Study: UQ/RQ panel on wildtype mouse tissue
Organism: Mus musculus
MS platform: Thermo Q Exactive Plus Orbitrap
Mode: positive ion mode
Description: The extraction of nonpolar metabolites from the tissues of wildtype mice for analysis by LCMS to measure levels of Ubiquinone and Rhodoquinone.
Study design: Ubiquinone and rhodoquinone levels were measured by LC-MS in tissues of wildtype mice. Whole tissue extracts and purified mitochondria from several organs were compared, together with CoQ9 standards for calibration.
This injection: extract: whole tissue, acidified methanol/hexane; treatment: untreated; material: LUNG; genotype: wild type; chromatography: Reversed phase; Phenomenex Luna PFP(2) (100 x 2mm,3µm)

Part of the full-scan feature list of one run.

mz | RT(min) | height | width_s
679.478 | 8.82 | 2.5e4 | 40
924.779 | 8.82 | 2.4e4 | 3
799.573 | 8.82 | 2.2e4 | 11
619.437 | 8.82 | 1.8e4 | 2
747.528 | 8.82 | 1.7e4 | 1
610.600 | 8.83 | 2.9e4 | 3
861.618 | 8.83 | 2.3e4 | 6
687.401 | 8.83 | 2.3e4 | 1
688.522 | 8.83 | 1.9e4 | 11
814.655 | 8.83 | 1.8e4 | 2
721.494 | 8.83 | 1.6e4 | 17
639.348 | 8.83 | 1.4e4 | 3
830.637 | 8.83 | 1.3e4 | 10
949.662 | 8.83 | 2.1e4 | 7
967.662 | 8.83 | 1.7e4 | 7
946.713 | 8.83 | 1.4e4 | 2
929.683 | 8.83 | 1.8e4 | 1
969.723 | 8.83 | 1.6e4 | 2
661.500 | 8.83 | 1.6e4 | 4
840.671 | 8.83 | 1.6e4 | 1
963.710 | 8.83 | 1.3e4 | 2
889.655 | 8.83 | 2.3e4 | 6
811.560 | 8.84 | 1.3e4 | 2
626.397 | 8.84 | 1.6e4 | 2
858.678 | 8.84 | 2.1e4 | 2
836.573 | 8.84 | 1.8e4 | 4
732.547 | 8.84 | 1.7e4 | 4
774.574 | 8.84 | 1.5e4 | 28
827.612 | 8.84 | 1.4e4 | 4
727.455 | 8.84 | 1.3e4 | 1
855.633 | 8.84 | 1.7e4 | 4
946.726 | 8.84 | 1.3e4 | 2
924.781 | 8.85 | 1.7e4 | 1
770.613 | 8.85 | 1.5e4 | 14
814.646 | 8.85 | 1.8e4 | 3
753.512 | 8.85 | 1.4e4 | 1
687.400 | 8.86 | 1.3e4 | 1
727.470 | 8.86 | 1.5e4 | 2
619.429 | 8.86 | 2.4e4 | 5
953.716 | 8.86 | 1.4e4 | 2
915.708 | 8.87 | 3.1e4 | 16
929.707 | 8.87 | 2.2e4 | 7
840.666 | 8.87 | 1.8e4 | 5
906.648 | 8.87 | 1.7e4 | 11
967.683 | 8.87 | 1.5e4 | 2
847.630 | 8.87 | 1.4e4 | 4
845.613 | 8.87 | 1.4e4 | 2
797.548 | 8.87 | 1.3e4 | 3
881.651 | 8.87 | 3.4e4 | 9
871.726 | 8.87 | 3.4e4 | 50
914.731 | 8.87 | 2.6e4 | 2
747.520 | 8.87 | 2.1e4 | 4
899.748 | 8.87 | 2.0e4 | 2
929.698 | 8.87 | 1.8e4 | 2
731.548 | 8.87 | 1.6e4 | 5
787.583 | 8.87 | 1.6e4 | 2
732.555 | 8.87 | 1.6e4 | 3
942.732 | 8.87 | 1.5e4 | 4
759.561 | 8.87 | 1.5e4 | 2
675.501 | 8.87 | 1.3e4 | 1
774.448 | 8.87 | 3.2e4 | 5
925.733 | 8.87 | 2.7e4 | 1
880.600 | 8.87 | 2.2e4 | 15
677.471 | 8.87 | 2.0e4 | 5
953.728 | 8.87 | 1.9e4 | 3
839.643 | 8.87 | 1.9e4 | 5
701.400 | 8.87 | 1.8e4 | 3
856.654 | 8.87 | 1.6e4 | 4
864.620 | 8.87 | 1.6e4 | 4
757.446 | 8.87 | 1.6e4 | 3
777.579 | 8.87 | 1.4e4 | 4
833.569 | 8.87 | 1.4e4 | 2
671.468 | 8.87 | 1.4e4 | 3
759.568 | 8.87 | 1.3e4 | 3
702.533 | 8.87 | 1.4e4 | 26
647.473 | 8.88 | 2.0e4 | 15
683.439 | 8.88 | 1.3e4 | 3
688.523 | 8.88 | 2.2e4 | 32
750.522 | 8.88 | 1.6e4 | 6
971.740 | 8.88 | 1.5e4 | 4
611.607 | 8.88 | 1.3e4 | 4
699.408 | 8.88 | 1.3e4 | 1
614.492 | 8.89 | 1.6e4 | 5
648.462 | 8.89 | 1.4e4 | 4
817.446 | 8.89 | 2.9e4 | 1
677.482 | 8.89 | 1.8e4 | 3
793.570 | 8.89 | 1.3e4 | 3
621.436 | 8.89 | 2.6e4 | 3
841.673 | 8.89 | 2.1e4 | 3
872.730 | 8.89 | 1.7e4 | 3
950.663 | 8.89 | 1.4e4 | 5
832.642 | 8.89 | 1.4e4 | 4
927.707 | 8.89 | 2.5e4 | 2
837.581 | 8.89 | 1.9e4 | 5
916.701 | 8.89 | 1.5e4 | 3
862.605 | 8.89 | 1.5e4 | 7
747.530 | 8.90 | 1.5e4 | 2
605.414 | 8.90 | 2.5e4 | 35
943.712 | 8.90 | 2.4e4 | 2
688.528 | 8.90 | 1.7e4 | 4
759.578 | 8.90 | 1.3e4 | 1
785.574 | 8.91 | 1.6e4 | 3
953.713 | 8.91 | 1.3e4 | 1
799.571 | 8.91 | 1.7e4 | 1
635.467 | 8.91 | 1.8e4 | 5
696.653 | 8.92 | 2.4e4 | 8
880.623 | 8.92 | 1.4e4 | 1
693.465 | 8.92 | 2.0e4 | 10
727.459 | 8.92 | 1.5e4 | 4
614.491 | 8.93 | 1.4e4 | 2
892.694 | 8.93 | 3.4e4 | 51
887.709 | 8.93 | 3.4e4 | 13
879.592 | 8.93 | 3.3e4 | 2
951.681 | 8.93 | 3.1e4 | 15
731.422 | 8.93 | 3.1e4 | 1
905.633 | 8.93 | 3.0e4 | 2
799.575 | 8.93 | 2.7e4 | 4
928.714 | 8.93 | 2.6e4 | 13
619.426 | 8.93 | 2.6e4 | 1
941.730 | 8.93 | 2.4e4 | 7
926.699 | 8.93 | 2.3e4 | 3
837.581 | 8.93 | 2.3e4 | 2
861.489 | 8.93 | 2.2e4 | 8
814.654 | 8.93 | 2.2e4 | 6
638.605 | 8.93 | 2.1e4 | 1
818.474 | 8.93 | 2.1e4 | 24
747.519 | 8.93 | 2.0e4 | 1
813.621 | 8.93 | 2.0e4 | 3
866.692 | 8.93 | 2.0e4 | 28
793.553 | 8.93 | 2.0e4 | 2
902.691 | 8.93 | 2.0e4 | 5
731.547 | 8.93 | 1.9e4 | 4
945.729 | 8.93 | 1.8e4 | 2
880.613 | 8.93 | 1.8e4 | 2
946.734 | 8.93 | 1.8e4 | 2
845.615 | 8.93 | 1.8e4 | 6
743.434 | 8.93 | 1.8e4 | 38
707.479 | 8.93 | 1.8e4 | 6
811.571 | 8.93 | 1.8e4 | 4
637.393 | 8.93 | 1.6e4 | 2
843.697 | 8.93 | 1.5e4 | 2
963.712 | 8.93 | 1.4e4 | 2
757.568 | 8.93 | 1.4e4 | 2
969.714 | 8.93 | 1.4e4 | 2
675.500 | 8.93 | 1.4e4 | 4
795.522 | 8.93 | 1.4e4 | 1
786.583 | 8.93 | 1.4e4 | 1
965.702 | 8.93 | 1.3e4 | 1
914.734 | 8.93 | 3.2e4 | 10
787.589 | 8.93 | 1.8e4 | 22
955.726 | 8.93 | 1.4e4 | 13
646.759 | 8.93 | 1.3e4 | 2
679.470 | 8.94 | 1.8e4 | 2
731.407 | 8.94 | 1.5e4 | 2
856.646 | 8.94 | 1.4e4 | 2
914.742 | 8.94 | 2.0e4 | 1
732.546 | 8.94 | 1.5e4 | 3
905.649 | 8.94 | 2.1e4 | 1
751.518 | 8.94 | 1.5e4 | 3
864.627 | 8.94 | 1.4e4 | 7
610.604 | 8.94 | 2.2e4 | 1
666.643 | 8.95 | 1.6e4 | 2
811.576 | 8.95 | 1.5e4 | 3
906.637 | 8.95 | 1.4e4 | 1
830.641 | 8.95 | 1.4e4 | 10
941.717 | 8.95 | 2.4e4 | 2
899.732 | 8.95 | 2.1e4 | 2
638.614 | 8.95 | 1.8e4 | 1
969.727 | 8.95 | 1.6e4 | 2
793.568 | 8.95 | 1.3e4 | 2
704.515 | 8.95 | 1.4e4 | 18
796.538 | 8.95 | 1.3e4 | 8
723.505 | 8.96 | 1.6e4 | 10
942.715 | 8.96 | 1.4e4 | 1
843.679 | 8.97 | 1.5e4 | 5
760.577 | 8.97 | 1.5e4 | 6
946.723 | 8.97 | 1.3e4 | 4
786.597 | 8.97 | 1.3e4 | 8
737.552 | 8.97 | 2.4e4 | 9
701.407 | 8.97 | 1.6e4 | 2
810.551 | 8.97 | 1.5e4 | 1
785.570 | 8.97 | 1.4e4 | 2
872.731 | 8.97 | 1.6e4 | 2
765.518 | 8.97 | 1.4e4 | 5
635.466 | 8.98 | 2.1e4 | 7
638.601 | 8.98 | 1.9e4 | 2
647.474 | 8.98 | 1.9e4 | 11
776.574 | 8.98 | 1.7e4 | 47
732.555 | 8.98 | 1.7e4 | 2
817.471 | 8.98 | 3.8e4 | 11
817.612 | 8.98 | 1.6e4 | 2
727.467 | 8.98 | 1.5e4 | 2
707.481 | 8.98 | 1.5e4 | 2
673.506 | 8.98 | 1.3e4 | 2
881.650 | 8.98 | 3.9e4 | 16
621.429 | 8.98 | 3.3e4 | 7
863.617 | 8.98 | 3.1e4 | 31
927.711 | 8.98 | 2.5e4 | 5
889.659 | 8.98 | 2.4e4 | 10
949.652 | 8.98 | 2.3e4 | 1
951.671 | 8.98 | 2.1e4 | 3
929.691 | 8.98 | 2.0e4 | 2
837.577 | 8.98 | 2.0e4 | 4
839.643 | 8.98 | 2.0e4 | 5
747.524 | 8.98 | 1.9e4 | 6
967.657 | 8.98 | 1.9e4 | 5
714.445 | 8.98 | 1.7e4 | 7
670.425 | 8.98 | 1.7e4 | 24
639.347 | 8.98 | 1.6e4 | 2
862.618 | 8.98 | 1.6e4 | 2
901.691 | 8.98 | 1.5e4 | 4
792.549 | 8.98 | 1.5e4 | 2
817.446 | 8.98 | 3.8e4 | 3
905.640 | 8.98 | 3.2e4 | 6
801.602 | 8.98 | 3.2e4 | 53
687.385 | 8.98 | 2.8e4 | 9
626.404 | 8.98 | 2.6e4 | 4
941.729 | 8.98 | 2.5e4 | 3
855.637 | 8.98 | 2.3e4 | 6
943.719 | 8.98 | 2.3e4 | 18
799.583 | 8.98 | 2.3e4 | 4
840.673 | 8.98 | 2.0e4 | 5
880.598 | 8.98 | 1.9e4 | 4
677.483 | 8.98 | 1.8e4 | 3
945.724 | 8.98 | 1.8e4 | 7
947.746 | 8.98 | 1.4e4 | 2
916.701 | 8.98 | 1.4e4 | 7
660.494 | 8.99 | 1.7e4 | 13
810.566 | 8.99 | 1.3e4 | 2
925.721 | 8.99 | 3.1e4 | 2
619.427 | 8.99 | 2.0e4 | 1
677.474 | 8.99 | 1.9e4 | 6
926.676 | 8.99 | 1.9e4 | 1
757.445 | 8.99 | 1.8e4 | 5
856.655 | 8.99 | 1.5e4 | 3
940.747 | 8.99 | 2.2e4 | 19
605.528 | 8.99 | 2.1e4 | 23
638.612 | 8.99 | 1.7e4 | 2
944.719 | 8.99 | 1.6e4 | 3
786.607 | 8.99 | 1.4e4 | 1
842.681 | 8.99 | 1.5e4 | 4
731.551 | 8.99 | 1.4e4 | 1
813.612 | 9.00 | 2.1e4 | 6
601.469 | 9.00 | 1.3e4 | 2
934.879 | 9.01 | 1.3e4 | 15
621.438 | 9.01 | 2.4e4 | 1
701.399 | 9.01 | 1.9e4 | 3
929.685 | 9.01 | 1.7e4 | 2
751.515 | 9.01 | 1.4e4 | 3
748.542 | 9.01 | 1.3e4 | 8
814.648 | 9.01 | 1.8e4 | 2
785.578 | 9.01 | 1.6e4 | 4
753.503 | 9.01 | 1.5e4 | 3
969.719 | 9.01 | 1.4e4 | 4
929.708 | 9.02 | 1.7e4 | 5
732.546 | 9.02 | 1.6e4 | 2
683.433 | 9.02 | 1.4e4 | 4
820.595 | 9.02 | 1.4e4 | 1
817.594 | 9.02 | 1.3e4 | 2
614.482 | 9.02 | 1.3e4 | 1
915.711 | 9.02 | 2.3e4 | 2
839.658 | 9.02 | 1.9e4 | 3
635.454 | 9.02 | 1.8e4 | 2
665.461 | 9.02 | 3.6e4 | 42
855.644 | 9.02 | 1.8e4 | 3
633.450 | 9.02 | 1.8e4 | 21
642.513 | 9.02 | 1.6e4 | 6
727.463 | 9.02 | 1.4e4 | 2
707.490 | 9.02 | 1.3e4 | 2
671.467 | 9.02 | 1.3e4 | 2
932.685 | 9.03 | 1.7e4 | 10
611.604 | 9.03 | 1.4e4 | 7
952.698 | 9.03 | 1.4e4 | 2
862.607 | 9.03 | 1.3e4 | 1
732.555 | 9.03 | 1.6e4 | 2
677.479 | 9.03 | 2.0e4 | 4
693.461 | 9.03 | 1.9e4 | 11
750.521 | 9.03 | 1.6e4 | 8
901.697 | 9.03 | 1.6e4 | 4
872.733 | 9.03 | 1.5e4 | 3
925.736 | 9.04 | 2.3e4 | 2
788.603 | 9.04 | 1.7e4 | 25
944.722 | 9.04 | 1.4e4 | 3
642.504 | 9.04 | 1.3e4 | 1
619.430 | 9.04 | 2.1e4 | 3
836.580 | 9.04 | 1.8e4 | 3
661.481 | 9.04 | 1.4e4 | 2
817.447 | 9.04 | 3.7e4 | 4
941.720 | 9.04 | 2.6e4 | 5
926.701 | 9.04 | 1.7e4 | 2
864.629 | 9.04 | 1.4e4 | 6
836.567 | 9.04 | 1.6e4 | 1
760.577 | 9.04 | 1.5e4 | 12
705.505 | 9.04 | 1.3e4 | 5
927.714 | 9.05 | 2.3e4 | 1
859.676 | 9.05 | 1.5e4 | 10
965.699 | 9.05 | 1.4e4 | 2
699.403 | 9.05 | 1.8e4 | 2
696.653 | 9.05 | 2.3e4 | 15
840.673 | 9.05 | 1.9e4 | 2
687.381 | 9.05 | 1.8e4 | 3
701.410 | 9.05 | 1.8e4 | 3
666.639 | 9.05 | 1.6e4 | 32
811.575 | 9.05 | 1.4e4 | 2
793.571 | 9.05 | 1.3e4 | 3
731.408 | 9.05 | 1.5e4 | 1
967.654 | 9.05 | 1.4e4 | 2
701.398 | 9.06 | 1.5e4 | 1
777.574 | 9.06 | 1.4e4 | 12
817.470 | 9.06 | 3.1e4 | 2
951.688 | 9.06 | 2.2e4 | 2
614.489 | 9.06 | 1.7e4 | 7
792.555 | 9.06 | 1.6e4 | 2
787.599 | 9.06 | 1.5e4 | 1
855.644 | 9.07 | 1.5e4 | 1
731.423 | 9.07 | 1.6e4 | 5
723.502 | 9.07 | 1.7e4 | 7
810.562 | 9.07 | 1.5e4 | 3
880.605 | 9.08 | 1.9e4 | 5
953.729 | 9.08 | 1.5e4 | 1
677.471 | 9.08 | 2.1e4 | 2
899.739 | 9.08 | 1.7e4 | 1
926.702 | 9.08 | 1.7e4 | 2
969.717 | 9.08 | 1.3e4 | 3
927.702 | 9.08 | 2.3e4 | 2
817.604 | 9.08 | 1.8e4 | 2
813.621 | 9.08 | 1.7e4 | 3
731.410 | 9.08 | 1.5e4 | 2
905.643 | 9.09 | 2.7e4 | 7
914.734 | 9.09 | 2.7e4 | 14
814.650 | 9.09 | 2.1e4 | 4
757.458 | 9.09 | 1.8e4 | 5
872.743 | 9.09 | 1.6e4 | 3
793.550 | 9.09 | 1.4e4 | 1
952.695 | 9.09 | 1.4e4 | 1
924.775 | 9.09 | 2.3e4 | 13
887.711 | 9.09 | 2.3e4 | 2
732.546 | 9.09 | 1.9e4 | 5
941.739 | 9.09 | 1.8e4 | 1
707.482 | 9.09 | 1.7e4 | 7
950.670 | 9.09 | 1.5e4 | 1
862.606 | 9.09 | 1.5e4 | 6
635.454 | 9.09 | 1.4e4 | 2
621.435 | 9.09 | 2.9e4 | 7
859.674 | 9.09 | 1.5e4 | 4
927.717 | 9.10 | 2.5e4 | 2
817.471 | 9.10 | 3.5e4 | 3
841.683 | 9.10 | 2.8e4 | 18
889.656 | 9.10 | 2.4e4 | 4
857.670 | 9.10 | 2.4e4 | 4
941.721 | 9.10 | 2.2e4 | 2
799.572 | 9.10 | 2.0e4 | 3
701.408 | 9.10 | 1.9e4 | 1
751.519 | 9.10 | 1.5e4 | 4
759.580 | 9.10 | 1.4e4 | 2
950.660 | 9.10 | 1.4e4 | 2
915.700 | 9.11 | 2.6e4 | 4
837.575 | 9.11 | 1.6e4 | 2
767.529 | 9.11 | 1.4e4 | 27
868.705 | 9.11 | 3.8e4 | 88
918.706 | 9.11 | 3.2e4 | 30
924.772 | 9.11 | 2.8e4 | 3
857.660 | 9.11 | 2.3e4 | 5
811.559 | 9.11 | 2.0e4 | 1
839.643 | 9.11 | 1.9e4 | 2
638.607 | 9.11 | 1.8e4 | 9
837.589 | 9.11 | 1.8e4 | 8
842.688 | 9.11 | 1.7e4 | 2
770.620 | 9.11 | 1.6e4 | 3
932.693 | 9.11 | 1.6e4 | 2
953.766 | 9.11 | 1.6e4 | 2
750.522 | 9.11 | 1.6e4 | 13
731.545 | 9.11 | 1.6e4 | 6
757.445 | 9.11 | 1.4e4 | 2
945.732 | 9.11 | 1.7e4 | 2
733.542 | 9.11 | 1.4e4 | 27
642.504 | 9.11 | 1.3e4 | 2
648.462 | 9.11 | 1.3e4 | 4
649.439 | 9.12 | 2.4e4 | 7
723.516 | 9.12 | 1.4e4 | 1
660.493 | 9.12 | 1.4e4 | 6
792.557 | 9.12 | 1.4e4 | 3
855.638 | 9.12 | 1.8e4 | 5
926.713 | 9.12 | 1.5e4 | 1
915.707 | 9.12 | 2.8e4 | 4
737.552 | 9.12 | 2.5e4 | 10
753.498 | 9.12 | 1.4e4 | 3
710.509 | 9.13 | 1.3e4 | 13
916.694 | 9.13 | 1.6e4 | 2
793.561 | 9.13 | 1.9e4 | 3
723.508 | 9.13 | 1.6e4 | 2
757.455 | 9.13 | 1.4e4 | 1
683.434 | 9.13 | 1.3e4 | 2
814.639 | 9.14 | 1.7e4 | 1
889.652 | 9.15 | 2.1e4 | 3
820.602 | 9.15 | 1.8e4 | 1
928.725 | 9.15 | 1.8e4 | 2
945.711 | 9.15 | 1.7e4 | 2
929.712 | 9.15 | 1.6e4 | 2
864.625 | 9.15 | 1.6e4 | 7
